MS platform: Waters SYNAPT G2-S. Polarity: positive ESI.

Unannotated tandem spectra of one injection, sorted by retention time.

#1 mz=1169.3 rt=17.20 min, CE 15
strong (>30%): 1169.3 290.7 417.4 876.9 899.6 629.2
medium (5-30%): 425.6 647.1 225.2 898.5 52.5 557.3 529.6 1016.2

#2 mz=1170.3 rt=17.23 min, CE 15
strong (>30%): 1170.3 1128.3 1129.3 551.8 1130.3 705.6 1018.1
medium (5-30%): 331.9 1055.2 799.4 692.5 1131.2 813.3 705.2

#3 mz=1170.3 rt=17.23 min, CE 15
strong (>30%): 111.1 868.0 856.0 505.5 389.4 1009.5
medium (5-30%): 491.2 144.1 851.3 890.4 769.1 641.2 625.4 434.1

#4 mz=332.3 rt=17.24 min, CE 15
strong (>30%): 332.3 240.3
medium (5-30%): 91.1 321.9 240.3 81.8 163.0 261.1 154.4
weak (<5%): 241.3 123.0 91.7 68.4 219.0

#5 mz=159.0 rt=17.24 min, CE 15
strong (>30%): 104.0 152.2 83.3 103.0 66.8 88.0 67.4 79.0 113.0 82.2 101.0 148.5

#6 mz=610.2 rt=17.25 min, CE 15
strong (>30%): 355.1 267.0 221.1 281.0
medium (5-30%): 356.1 401.0 357.1 269.0 610.2 147.1 268.0 402.0 267.0 356.0

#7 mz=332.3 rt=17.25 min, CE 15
strong (>30%): 332.3 240.3
medium (5-30%): 240.3 91.1 219.0 138.9 241.3
weak (<5%): 165.0 92.1 92.0 91.1 147.0 191.0 58.1

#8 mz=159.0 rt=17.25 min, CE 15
strong (>30%): 131.0 159.0 127.0 125.0 63.0 85.0

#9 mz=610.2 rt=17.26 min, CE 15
strong (>30%): 355.1 267.0 281.0 221.1 356.1
medium (5-30%): 357.1 147.1 327.0 251.0 207.0 401.0 222.1 402.0 403.0

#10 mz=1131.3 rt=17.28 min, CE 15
strong (>30%): 355.1 221.1 1131.3 281.0 356.1 357.1 429.1 341.0 1131.3 431.1 358.1
medium (5-30%): 805.1 223.1 1129.3

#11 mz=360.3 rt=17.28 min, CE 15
strong (>30%): 268.3 360.3 360.4 91.1 269.3
medium (5-30%): 256.3 92.1 289.9 326.3 349.2 119.0 270.3 279.0 313.3

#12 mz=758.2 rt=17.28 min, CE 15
strong (>30%): 281.0 341.0
medium (5-30%): 758.2 282.0 342.0 147.1 327.0 355.1 415.0 221.1 221.1 207.0 283.0 503.1

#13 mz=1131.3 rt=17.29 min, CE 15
strong (>30%): 355.1 1131.3 221.1 281.0 341.0 429.1 430.1 357.1 356.1 431.1 1131.2 207.0 222.1 342.0

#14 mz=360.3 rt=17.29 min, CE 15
strong (>30%): 360.3 268.3
medium (5-30%): 269.3 91.1 279.1 151.1 108.7 226.2 92.1 289.0 218.5
weak (<5%): 277.7 301.0 243.9

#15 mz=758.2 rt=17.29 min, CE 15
strong (>30%): 281.0 341.0 758.2 221.1
medium (5-30%): 147.1 207.0 282.0 327.0 429.1 415.0 341.0 283.0 355.1 503.1

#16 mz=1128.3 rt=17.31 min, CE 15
strong (>30%): 355.1 221.1 429.1 281.0 1128.3 341.0
medium (5-30%): 207.0 430.1 282.0 267.0 415.0 342.0 356.1 503.1

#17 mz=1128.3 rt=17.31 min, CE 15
strong (>30%): 355.1 281.0 221.1 429.1 1128.3 341.0
medium (5-30%): 430.1 356.1 207.0 267.0 282.0 342.0 357.1 147.1

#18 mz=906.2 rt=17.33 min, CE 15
strong (>30%): 341.0 429.1 221.1 355.1 281.0 906.2 430.1
medium (5-30%): 356.1 282.0 401.0 342.0 297.1 147.1 259.9

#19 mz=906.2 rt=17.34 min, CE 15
strong (>30%): 341.0 429.1 355.1 221.1 281.0 267.0 906.2 342.0 207.0 356.1
medium (5-30%): 147.1 282.0 430.1 906.2

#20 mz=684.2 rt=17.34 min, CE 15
strong (>30%): 341.0 429.1 207.0 355.1 342.0 221.1
medium (5-30%): 267.0 281.0 147.1 356.1 430.1 431.1 73.0 684.2

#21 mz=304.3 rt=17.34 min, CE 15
strong (>30%): 304.3 212.2
medium (5-30%): 299.2 91.1 128.3 269.7 205.3 171.1 242.1 218.2 206.9 138.9 237.0 58.1

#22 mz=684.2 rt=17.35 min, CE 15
strong (>30%): 341.0 429.1 355.1 684.2 267.0 221.1 147.1 342.0
medium (5-30%): 430.1 343.0 356.1 207.0 401.0 207.0

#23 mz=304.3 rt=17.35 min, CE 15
strong (>30%): 304.3
medium (5-30%): 213.2 91.1 209.0 276.0 212.5 114.1 221.1 269.0 107.3 201.8 237.0 92.1 203.0

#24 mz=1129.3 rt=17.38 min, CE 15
strong (>30%): 355.1 281.0 429.1 221.1 341.0 356.1 430.1 1129.3
medium (5-30%): 207.0 1129.3 357.1 73.0 147.1 222.1

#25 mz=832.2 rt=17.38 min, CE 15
strong (>30%): 355.1 281.0 356.1 267.0 357.1
medium (5-30%): 832.2 221.1 282.0 341.0 221.1 222.1 284.0 327.0 149.0

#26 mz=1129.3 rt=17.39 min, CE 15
strong (>30%): 355.1 281.0 429.1 221.1 1129.3 356.1 341.0
medium (5-30%): 207.0 357.1 147.1 282.0 283.0 343.0 430.1

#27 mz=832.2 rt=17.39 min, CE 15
strong (>30%): 355.1 281.0 832.2
medium (5-30%): 356.1 221.1 341.0 267.0 282.0 147.1 357.1 282.0 222.1 415.0 283.0

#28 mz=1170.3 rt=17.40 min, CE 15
strong (>30%): 1129.3 1170.3 891.0 328.2
medium (5-30%): 1089.2 1128.3 973.7 616.8 734.4 63.3 707.1 221.2 226.5 1112.5

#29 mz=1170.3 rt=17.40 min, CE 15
strong (>30%): 562.9 557.1 898.4 1170.3 487.6 957.7 431.7 434.8 854.9 160.3 772.2 364.0 443.5 799.1

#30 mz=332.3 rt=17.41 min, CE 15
strong (>30%): 332.3 240.3
medium (5-30%): 91.1 138.9
weak (<5%): 219.0 122.8 147.0 287.3 119.1 295.4 153.0 231.1 159.0 88.3
